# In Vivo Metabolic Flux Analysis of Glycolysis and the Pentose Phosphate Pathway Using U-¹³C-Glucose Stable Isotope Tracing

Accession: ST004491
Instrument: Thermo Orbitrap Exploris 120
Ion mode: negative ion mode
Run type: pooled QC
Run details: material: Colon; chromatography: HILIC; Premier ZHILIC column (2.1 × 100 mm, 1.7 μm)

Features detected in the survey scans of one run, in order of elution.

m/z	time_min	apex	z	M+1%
208.029	1.03	2.9e4	-	-
333.113	1.04	2.1e5	1	14
173.118	1.04	4.8e4	-	-
233.013	1.05	2.9e5	1	10
176.998	1.05	9.1e4	-	-
261.007	1.06	8.0e4	-	-
268.044	1.07	3.7e4	-	-
172.098	1.08	6.9e4	-	-
233.972	1.08	5.8e4	-	-
156.996	1.08	5.5e4	-	-
175.018	1.09	2.9e5	1	6
227.997	1.10	2.0e5	-	-
218.997	1.10	1.4e5	1	9
348.015	1.10	3.2e4	-	-
329.085	1.11	1.4e5	1	11
383.028	1.11	1.0e5	-	-
312.095	1.11	9.4e4	1	13
203.999	1.11	5.6e4	-	-
384.025	1.11	4.0e4	1	20
348.080	1.12	1.3e5	1	25
309.095	1.12	5.3e4	-	-
346.016	1.12	4.1e4	-	-
348.002	1.12	2.7e4	-	-
348.093	1.12	2.7e4	-	-
382.030	1.12	8.9e4	-	-
304.979	1.12	4.3e4	1	25
236.093	1.13	9.1e4	1	17
257.078	1.13	4.8e4	-	-
150.056	1.13	2.7e4	-	-
246.992	1.14	4.6e4	-	-
368.103	1.14	4.1e4	1	19
245.139	1.16	4.4e4	-	-
313.119	1.17	3.9e4	-	-
206.082	1.18	4.6e4	1	13
195.929	1.18	2.9e4	-	-
271.941	1.18	3.5e4	-	-
285.207	1.19	1.1e5	1	18
194.906	1.20	2.2e5	-	-
218.997	1.20	7.8e4	-	-
234.098	1.20	6.8e4	1	12
